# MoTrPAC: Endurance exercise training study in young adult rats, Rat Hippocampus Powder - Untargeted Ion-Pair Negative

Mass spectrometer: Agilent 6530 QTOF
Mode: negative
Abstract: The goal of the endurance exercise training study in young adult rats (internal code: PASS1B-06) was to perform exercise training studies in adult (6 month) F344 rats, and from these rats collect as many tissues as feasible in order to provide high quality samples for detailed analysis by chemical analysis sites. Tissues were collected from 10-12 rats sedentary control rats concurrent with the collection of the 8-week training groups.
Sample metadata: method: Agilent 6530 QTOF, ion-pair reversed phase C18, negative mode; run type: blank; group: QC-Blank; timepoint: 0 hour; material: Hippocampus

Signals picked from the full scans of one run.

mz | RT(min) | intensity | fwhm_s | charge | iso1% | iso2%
374.928 | 1.78 | 7.8e2 | 8 | - | - | -
828.875 | 1.78 | 6.7e2 | 8 | - | - | -
1014.837 | 1.78 | 5.5e2 | 8 | - | - | -
634.894 | 1.80 | 1.3e3 | 12 | - | - | -
798.941 | 1.80 | 1.2e3 | 26 | - | - | -
800.925 | 1.80 | 7.3e2 | 9 | - | - | -
810.837 | 1.80 | 7.1e2 | 8 | - | - | -
637.881 | 1.80 | 5.8e2 | 9 | - | - | -
734.920 | 1.82 | 1.5e3 | 20 | - | - | -
896.925 | 1.82 | 1.0e3 | 19 | - | - | -
717.882 | 1.82 | 8.6e2 | 9 | - | - | -
540.001 | 1.82 | 7.9e2 | 13 | - | - | -
1079.939 | 1.82 | 7.7e2 | 19 | - | - | -
530.911 | 1.82 | 7.6e2 | 13 | - | - | -
662.934 | 1.82 | 6.9e2 | 8 | - | - | -
974.917 | 1.82 | 6.5e2 | 5 | - | - | -
533.916 | 1.82 | 5.4e2 | 6 | - | - | -
696.926 | 1.83 | 1.4e3 | 28 | - | - | -
536.916 | 1.83 | 1.1e3 | 11 | - | - | -
628.988 | 1.83 | 8.3e2 | 32 | - | - | -
724.963 | 1.83 | 8.1e2 | 11 | - | - | -
892.870 | 1.83 | 7.6e2 | 6 | - | - | -
450.913 | 1.85 | 1.2e3 | 6 | - | - | -
608.904 | 1.85 | 1.0e3 | 5 | - | - | -
840.949 | 1.85 | 1.0e3 | 14 | - | - | -
874.885 | 1.85 | 1.0e3 | 11 | - | - | -
758.944 | 1.85 | 9.4e2 | 7 | - | - | -
593.949 | 1.85 | 8.8e2 | 18 | - | - | -
654.833 | 1.85 | 8.5e2 | 11 | - | - | -
1039.926 | 1.85 | 8.0e2 | 15 | - | - | -
940.913 | 1.85 | 7.0e2 | 24 | - | - | -
720.884 | 1.85 | 7.0e2 | 11 | - | - | -
1155.978 | 1.85 | 6.5e2 | 10 | - | - | -
535.918 | 1.85 | 5.7e2 | 13 | - | - | -
816.927 | 1.87 | 1.2e3 | 26 | - | - | -
712.883 | 1.87 | 1.2e3 | 10 | - | - | -
553.882 | 1.87 | 1.0e3 | 18 | - | - | -
514.952 | 1.87 | 9.9e2 | 14 | - | - | -
858.922 | 1.87 | 9.6e2 | 7 | - | - | -
690.920 | 1.87 | 9.4e2 | 8 | - | - | -
650.847 | 1.87 | 8.4e2 | 10 | - | - | -
457.996 | 1.87 | 6.4e2 | 4 | - | - | -
615.926 | 1.87 | 6.3e2 | 10 | - | - | -
577.939 | 1.87 | 5.7e2 | 9 | - | - | -
416.979 | 1.88 | 1.6e3 | 53 | - | - | -
790.884 | 1.88 | 9.6e2 | 40 | - | - | -
704.974 | 1.88 | 9.6e2 | 30 | - | - | -
786.977 | 1.88 | 9.5e2 | 7 | - | - | -
876.887 | 1.88 | 7.1e2 | 11 | - | - | -
554.975 | 1.88 | 6.4e2 | 5 | - | - | -
606.972 | 1.88 | 6.0e2 | 19 | - | - | -
740.941 | 1.90 | 1.2e3 | 22 | - | - | -
492.945 | 1.90 | 1.0e3 | 6 | - | - | -
146.966 | 1.90 | 8.1e2 | 10 | - | - | -
808.839 | 1.90 | 6.8e2 | 8 | - | - | -
730.929 | 1.90 | 6.6e2 | 17 | - | - | -
736.922 | 1.92 | 1.3e3 | 8 | - | - | -
550.949 | 1.92 | 1.1e3 | 28 | - | - | -
559.965 | 1.92 | 9.0e2 | 40 | - | - | -
934.902 | 1.92 | 8.0e2 | 10 | - | - | -
730.846 | 1.92 | 7.1e2 | 9 | - | - | -
544.867 | 1.92 | 6.6e2 | 11 | - | - | -
575.954 | 1.92 | 6.5e2 | 7 | - | - | -
838.871 | 1.92 | 6.2e2 | 14 | - | - | -
740.931 | 1.93 | 1.5e3 | 16 | - | - | -
694.898 | 1.93 | 1.1e3 | 7 | - | - | -
816.911 | 1.93 | 1.0e3 | 10 | - | - | -
469.029 | 1.93 | 9.8e2 | 30 | - | - | -
858.905 | 1.93 | 5.8e2 | 4 | - | - | -
838.946 | 1.95 | 1.3e3 | 49 | - | - | -
752.898 | 1.95 | 8.1e2 | 11 | - | - | -
850.902 | 1.95 | 7.4e2 | 10 | - | - | -
842.954 | 1.95 | 5.5e2 | 11 | - | - | -
799.940 | 1.97 | 9.3e2 | 9 | - | - | -
436.945 | 1.97 | 7.7e2 | 16 | - | - | -
540.927 | 1.97 | 7.0e2 | 7 | - | - | -
472.864 | 1.97 | 5.6e2 | 10 | - | - | -
712.872 | 1.98 | 1.5e3 | 5 | - | - | -
117.929 | 1.98 | 1.2e3 | 42 | - | - | -
596.949 | 1.98 | 1.1e3 | 26 | - | - | -
546.019 | 1.98 | 1.1e3 | 10 | - | - | -
900.911 | 1.98 | 8.7e2 | 15 | - | - | -
712.958 | 1.98 | 8.6e2 | 8 | - | - | -
735.917 | 1.98 | 8.3e2 | 10 | - | - | -
890.858 | 1.98 | 7.9e2 | 9 | - | - | -
709.885 | 1.98 | 7.5e2 | 19 | - | - | -
701.903 | 1.98 | 7.0e2 | 12 | - | - | -
756.943 | 2.00 | 1.6e3 | 76 | - | - | -
772.914 | 2.00 | 1.6e3 | 48 | - | - | -
617.924 | 2.00 | 1.3e3 | 13 | - | - | -
796.902 | 2.00 | 1.1e3 | 7 | - | - | -
481.985 | 2.00 | 1.0e3 | 30 | - | - | -
538.930 | 2.00 | 1.0e3 | 36 | - | - | -
656.840 | 2.00 | 9.5e2 | 15 | - | - | -
568.849 | 2.00 | 5.6e2 | 8 | - | - | -
618.916 | 2.02 | 1.5e3 | 39 | - | - | -
217.854 | 2.02 | 1.4e3 | 41 | - | - | -
440.970 | 2.02 | 1.1e3 | 11 | - | - | -
920.949 | 2.02 | 1.0e3 | 32 | - | - | -
522.972 | 2.02 | 9.9e2 | 23 | - | - | -
